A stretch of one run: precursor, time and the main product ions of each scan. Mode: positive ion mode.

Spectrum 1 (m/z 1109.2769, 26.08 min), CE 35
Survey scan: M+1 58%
1091.3269; 90
1064.8390; 15
1051.7560; 100
1050.5911; 19
944.4275; 32
916.9761; 16
881.6414; 15
842.4291; 14
592.7251; 31
524.5233; 20

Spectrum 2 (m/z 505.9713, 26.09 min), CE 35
490.1217; 35
489.0614; 59
488.1715; 40
487.0718; 44
485.0435; 4
481.3781; 4
474.0709; 72
473.0448; 100
461.9765; 3
283.0755; 5

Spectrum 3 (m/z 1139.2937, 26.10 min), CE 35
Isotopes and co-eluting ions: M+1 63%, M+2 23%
1121.6836; 38
1118.5966; 3
1111.5271; 3
1091.4153; 4
1081.5741; 100
1060.2007; 2
1053.6724; 4
1010.2859; 3
914.5007; 2
879.3987; 3

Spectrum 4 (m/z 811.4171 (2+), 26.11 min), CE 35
1165.5797; 10
1164.5835; 16
1065.5326; 8
801.7568; 8
788.1906; 20
737.5556; 14
736.5719; 100
722.3569; 7
680.1265; 47
666.1362; 11

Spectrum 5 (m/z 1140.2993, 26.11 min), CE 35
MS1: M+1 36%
1124.6179; 4
1122.5984; 30
1121.6165; 43
1111.7452; 5
1082.6981; 63
1081.6193; 100
1011.7651; 4
1010.6847; 4
914.4415; 3
570.4430; 3

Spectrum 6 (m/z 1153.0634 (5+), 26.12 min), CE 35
1516.4771; 22
1489.4393; 24
1334.2366; 27
1333.4438; 20
1331.2917; 55
1289.1416; 25
1279.3882; 23
1129.8446; 100
1087.6753; 20
1031.3105; 29

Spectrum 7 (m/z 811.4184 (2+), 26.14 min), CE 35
1165.5530; 11
1164.5544; 16
788.5078; 9
787.8950; 10
737.5846; 17
736.6229; 100
722.6424; 13
680.5381; 28
679.8126; 22
666.0459; 14

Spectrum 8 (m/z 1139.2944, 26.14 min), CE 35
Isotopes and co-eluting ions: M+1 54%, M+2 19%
1121.7100; 27
1121.0829; 4
1081.5953; 100
1053.7485; 3
1010.6826; 3

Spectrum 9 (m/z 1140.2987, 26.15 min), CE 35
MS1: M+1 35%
1122.7607; 27
1121.6993; 39
1118.2234; 3
1117.2352; 4
1112.3179; 3
1082.6558; 56
1081.5947; 100
1053.7657; 3
1011.4678; 3
914.5962; 2

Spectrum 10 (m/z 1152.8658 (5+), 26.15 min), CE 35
1491.1759; 17
1384.4957; 18
1360.6946; 29
1334.5149; 26
1331.4224; 48
1289.0405; 22
1279.4517; 30
1129.9238; 100
1100.6921; 20
1098.1594; 19

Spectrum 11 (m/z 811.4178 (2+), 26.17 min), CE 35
1165.5709; 10
1164.5378; 17
1065.5081; 8
788.0964; 22
737.4946; 21
736.5666; 100
722.6222; 12
680.5269; 27
679.7923; 26
665.8115; 9

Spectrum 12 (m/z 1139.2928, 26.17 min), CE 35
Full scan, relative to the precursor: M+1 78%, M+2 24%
1121.5800; 42
1118.5796; 5
1116.0765; 3
1111.7041; 3
1081.6727; 100
1053.6637; 4
1010.4872; 6
914.6090; 3

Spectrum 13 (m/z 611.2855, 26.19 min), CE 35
578.2971; 28
450.2214; 19
449.1859; 100
448.1725; 39
437.1700; 15
399.2710; 18
398.2786; 93
397.2651; 38
369.1995; 10
195.1449; 14

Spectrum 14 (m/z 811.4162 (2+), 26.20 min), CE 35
1165.5398; 9
1164.5233; 14
793.6156; 6
788.1685; 18
737.4883; 17
736.5765; 100
722.6458; 11
681.0064; 8
680.0912; 38
666.0496; 11

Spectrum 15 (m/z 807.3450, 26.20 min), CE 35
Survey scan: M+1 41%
775.2402; 24
645.0308; 100
627.1401; 2
613.1420; 28
595.1343; 3
492.2346; 25
460.1644; 4

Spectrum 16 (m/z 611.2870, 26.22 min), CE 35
578.2504; 34
450.2875; 23
449.2494; 99
448.2377; 46
437.2202; 14
399.2643; 20
398.2084; 100
397.2372; 45
366.1887; 14
195.0851; 14

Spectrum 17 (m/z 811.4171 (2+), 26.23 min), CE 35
1165.5697; 11
1164.4656; 17
793.1701; 9
788.0863; 21
737.5291; 19
736.6065; 100
722.6072; 14
680.9905; 8
680.0743; 44
666.0689; 14

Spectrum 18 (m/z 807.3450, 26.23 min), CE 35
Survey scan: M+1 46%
775.2783; 26
763.0803; 3
731.1937; 2
684.2711; 2
645.0893; 100
627.1837; 5
613.1584; 21
492.2320; 25
460.1617; 2
432.2785; 2

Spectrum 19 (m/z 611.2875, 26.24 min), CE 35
578.2551; 30
450.3164; 17
449.2363; 95
448.1841; 41
437.1610; 10
399.2284; 16
398.2314; 100
397.2277; 41
366.2263; 13
195.0042; 12

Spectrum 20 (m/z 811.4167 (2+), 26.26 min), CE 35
1165.6125; 10
1164.5479; 13
793.1387; 8
788.5261; 11
737.6497; 14
736.5925; 100
722.5911; 13
681.0097; 9
680.0859; 49
665.7334; 8

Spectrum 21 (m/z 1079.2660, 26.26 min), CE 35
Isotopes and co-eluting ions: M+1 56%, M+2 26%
1050.7793; 29
1031.4805; 100
1000.7021; 67
991.0814; 36
979.9597; 46
926.2061; 27
924.9874; 61
845.6261; 36
796.2120; 57
492.2432; 51

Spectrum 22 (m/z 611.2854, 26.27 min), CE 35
578.2816; 28
450.2667; 18
449.2639; 100
448.2020; 42
437.2062; 13
399.2459; 15
398.2552; 99
397.2529; 46
366.2665; 11
195.1922; 13

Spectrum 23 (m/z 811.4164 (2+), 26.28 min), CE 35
1165.4935; 13
1164.5571; 25
788.5518; 19
787.7941; 16
737.0451; 100
736.3139; 77
722.5943; 19
680.9711; 13
680.0683; 73
666.1226; 20

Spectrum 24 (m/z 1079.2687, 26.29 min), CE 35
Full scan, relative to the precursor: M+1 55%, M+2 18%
1038.3868; 52
1035.3729; 49
1034.5078; 100
1013.1381; 96
947.3424; 44
842.1366; 58
736.4919; 37
609.3254; 44
573.0776; 47
558.9336; 38

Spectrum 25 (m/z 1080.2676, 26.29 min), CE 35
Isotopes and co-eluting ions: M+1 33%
1068.2791; 79
1058.4205; 100
1052.9686; 36
970.2731; 64
772.8569; 55
764.3018; 56
727.2633; 38
489.1884; 31
483.2789; 37
462.9776; 20

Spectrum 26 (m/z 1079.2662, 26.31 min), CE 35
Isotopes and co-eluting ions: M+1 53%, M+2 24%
1061.0381; 32
1052.3539; 100
1047.3284; 85
949.4595; 90
912.8385; 76
624.8632; 79
457.2085; 28

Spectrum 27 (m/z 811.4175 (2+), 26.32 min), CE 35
1165.6001; 9
1164.5625; 17
793.2084; 10
788.5961; 8
787.9484; 12
737.4950; 19
736.5884; 100
680.9941; 9
680.0638; 47
666.0159; 12

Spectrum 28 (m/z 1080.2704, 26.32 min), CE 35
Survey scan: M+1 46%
1062.3663; 18
1051.8176; 67
1041.9889; 28
1035.9280; 62
981.2495; 100
832.3068; 32
822.0104; 77
765.0467; 13
681.4244; 19

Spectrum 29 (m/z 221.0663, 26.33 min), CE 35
205.0130; 15
203.1610; 27
200.0339; 7
193.0789; 58
179.9751; 8
177.0188; 100
175.0336; 51
165.0664; 11
151.1548; 6
149.1189; 6

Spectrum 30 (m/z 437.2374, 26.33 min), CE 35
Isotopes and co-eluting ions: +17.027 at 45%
428.0386; 25
427.4275; 25
423.3253; 68
420.9319; 34
419.1538; 81
406.1742; 39
395.9089; 33
391.0859; 100
351.0623; 27
151.0272; 27

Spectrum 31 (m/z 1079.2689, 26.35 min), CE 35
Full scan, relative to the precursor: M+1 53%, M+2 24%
1061.9319; 59
1061.1738; 75
1047.7458; 66
1047.0757; 98
1041.9773; 41
1032.2445; 14
1013.2612; 13
964.7461; 14
706.1731; 100
613.1372; 22

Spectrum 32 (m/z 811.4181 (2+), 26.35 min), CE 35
1165.4873; 12
1164.5376; 16
788.6165; 12
787.8436; 10
737.4720; 18
736.6073; 100
722.6058; 14
681.0786; 9
680.1304; 53
666.0355; 11

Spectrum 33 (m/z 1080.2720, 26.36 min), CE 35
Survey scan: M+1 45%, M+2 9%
1052.6890; 41
1030.4222; 30
986.4482; 100
980.2106; 27
964.4928; 82
894.5905; 33
865.6024; 28
855.8630; 45
838.5295; 92
643.3842; 34

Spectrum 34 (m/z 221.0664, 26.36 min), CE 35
204.8765; 11
203.1129; 36
200.1945; 36
192.9439; 64
190.9854; 10
179.8028; 21
177.0615; 100
175.0677; 80
165.0580; 11
149.0920; 32

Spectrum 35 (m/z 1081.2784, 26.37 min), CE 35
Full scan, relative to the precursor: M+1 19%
1066.6335; 20
1043.1631; 47
1034.6042; 24
995.9486; 16
964.2617; 25
918.2681; 100
886.5702; 31
827.6404; 18
773.0488; 54
729.5875; 20

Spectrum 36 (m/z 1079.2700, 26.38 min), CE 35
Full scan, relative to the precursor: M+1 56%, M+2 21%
1061.6989; 14
1047.0493; 56
1017.3594; 71
1007.8568; 100
946.2880; 60
916.0074; 61
769.4962; 81
738.5828; 42
729.3185; 16
722.8065; 40

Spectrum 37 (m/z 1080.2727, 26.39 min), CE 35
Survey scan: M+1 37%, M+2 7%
1062.7224; 25
1061.7041; 71
1053.0356; 21
1048.9788; 43
982.7665; 100
924.1289; 70
899.4689; 29
874.4762; 22
849.4774; 26
726.6673; 52

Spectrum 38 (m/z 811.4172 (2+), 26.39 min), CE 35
1165.5581; 10
1164.5837; 15
1065.4811; 8
788.0771; 17
737.5576; 15
736.5967; 100
722.6407; 10
681.0070; 9
680.0776; 48
666.0967; 12

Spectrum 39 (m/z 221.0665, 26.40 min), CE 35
204.9476; 15
203.1859; 29
199.8281; 34
194.9309; 15
193.0162; 47
180.0664; 12
177.0169; 100
175.0483; 28
164.9660; 18
148.9801; 48

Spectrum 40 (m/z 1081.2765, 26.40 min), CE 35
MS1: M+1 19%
1064.7069; 27
1053.9282; 65
1035.0452; 100
991.7517; 35
991.0312; 22
961.8160; 73
919.3579; 24
918.4501; 82
795.0854; 33
666.5916; 25

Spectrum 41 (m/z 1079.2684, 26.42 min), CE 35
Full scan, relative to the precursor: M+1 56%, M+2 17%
1061.6582; 74
942.9346; 51
916.5951; 21
838.4114; 86
837.3905; 100
827.4668; 68
820.5383; 87

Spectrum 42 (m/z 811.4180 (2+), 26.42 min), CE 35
1165.5087; 15
1164.5636; 28
788.5570; 19
787.8298; 18
737.0201; 100
736.2996; 97
722.6202; 25
681.0466; 15
680.0772; 85
666.0623; 19

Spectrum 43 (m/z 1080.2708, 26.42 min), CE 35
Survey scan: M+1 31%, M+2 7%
1069.1818; 44
1061.1676; 20
1049.1971; 58
1035.6006; 33
999.8130; 24
917.1637; 18
905.1622; 43
851.3774; 54
837.5673; 77
782.4800; 100

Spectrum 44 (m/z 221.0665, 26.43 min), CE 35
208.8476; 12
203.1321; 28
200.1329; 31
192.9333; 47
180.0523; 10
177.0555; 100
175.0560; 39
166.9064; 11
164.9038; 16
149.0990; 67

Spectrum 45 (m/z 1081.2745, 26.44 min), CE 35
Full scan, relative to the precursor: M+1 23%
1039.2819; 66
1018.7887; 67
955.7684; 100
949.7196; 52
918.4624; 30
910.1600; 54
897.2051; 60
826.2516; 36
714.2539; 82

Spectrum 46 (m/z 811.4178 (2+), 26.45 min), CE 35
1221.5449; 7
1165.5162; 11
1164.5557; 14
788.1227; 18
737.4974; 19
736.5883; 100
722.6039; 13
680.5638; 30
679.8511; 28
666.0615; 13

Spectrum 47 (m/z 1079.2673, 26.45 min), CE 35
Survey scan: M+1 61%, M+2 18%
1060.6204; 52
1024.9436; 40
988.8059; 43
937.8358; 41
903.8796; 40
860.1410; 100
756.2394; 55
722.3807; 61
588.2561; 98
504.1761; 43

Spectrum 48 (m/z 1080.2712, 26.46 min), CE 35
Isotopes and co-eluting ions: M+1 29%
1069.3456; 78
1064.7435; 61
1062.3656; 82
1037.0502; 62
1015.1274; 41
1012.6355; 69
1007.6986; 100
875.8967; 70
775.7665; 57
605.3979; 64

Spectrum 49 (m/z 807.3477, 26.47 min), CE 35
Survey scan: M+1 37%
775.2114; 100
684.1712; 10
652.1575; 5
645.1685; 44
613.2802; 41
522.2764; 3

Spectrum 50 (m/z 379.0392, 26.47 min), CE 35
310.9683; 100
309.9719; 38

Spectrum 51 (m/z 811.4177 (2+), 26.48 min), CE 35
1165.5647; 16
1164.5808; 27
1065.5009; 14
788.5455; 21
787.8951; 19
737.0458; 93
736.3818; 100
722.6584; 17
680.4936; 45
679.8418; 39

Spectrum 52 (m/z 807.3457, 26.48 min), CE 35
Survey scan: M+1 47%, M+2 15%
775.2009; 100
684.1633; 7
652.1888; 5
645.2102; 31
613.3155; 34
612.6990; 4
522.1901; 3
490.2923; 2

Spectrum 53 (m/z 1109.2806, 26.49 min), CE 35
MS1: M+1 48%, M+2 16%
1091.6580; 8
1081.5680; 9
1062.3450; 9
1051.4172; 100
1046.0840; 7
979.1526; 7
939.4691; 9
741.7219; 6
709.9241; 10
460.4789; 9

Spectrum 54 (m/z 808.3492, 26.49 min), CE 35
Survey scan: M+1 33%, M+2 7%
776.1985; 41
775.2248; 100
685.2286; 3
684.1444; 8
652.1755; 5
646.1907; 7
645.1816; 26
614.2372; 12
613.2266; 31
490.1551; 2

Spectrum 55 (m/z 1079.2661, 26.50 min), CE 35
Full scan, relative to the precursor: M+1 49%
1060.1731; 5
1052.9442; 50
1051.8037; 49
965.4818; 27
863.1818; 25
860.9709; 100
545.2167; 33

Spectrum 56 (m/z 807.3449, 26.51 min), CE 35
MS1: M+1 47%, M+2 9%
775.2356; 100
684.1757; 7
652.1684; 6
645.1487; 22
613.1901; 35

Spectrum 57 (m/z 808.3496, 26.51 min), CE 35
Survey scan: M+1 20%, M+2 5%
776.2702; 34
775.2153; 100
684.2123; 6
652.1962; 4
646.2996; 5
645.1680; 22
614.2592; 10
613.2382; 31

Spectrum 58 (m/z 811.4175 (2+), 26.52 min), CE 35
1165.5798; 11
1164.5563; 17
788.1024; 18
737.4947; 19
736.5615; 100
723.0995; 9
722.3400; 8
680.9738; 10
680.0878; 54
666.0704; 14

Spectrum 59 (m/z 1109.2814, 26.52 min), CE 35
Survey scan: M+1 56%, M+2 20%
1091.2921; 100
1081.2477; 39
1066.6418; 55
1051.5414; 76
1050.2592; 33
1023.3123; 90
988.2620; 66
979.6532; 36
791.4396; 39
687.1360; 37

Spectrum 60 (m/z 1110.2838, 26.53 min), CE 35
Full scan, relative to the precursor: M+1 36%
1091.8110; 44
1074.5093; 57
1064.9758; 92
1051.5100; 100
1013.4893; 27
987.5327; 59
882.4917; 30
842.0004; 31
791.5672; 26
781.6880; 34

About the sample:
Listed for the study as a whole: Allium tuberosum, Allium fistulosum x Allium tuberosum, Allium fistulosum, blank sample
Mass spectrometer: LTQ-FT (Thermo Fisher Scientific)
Run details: tissue: leaf; cultivar: Nissatonegi; organism: Allium fistulosum
Project: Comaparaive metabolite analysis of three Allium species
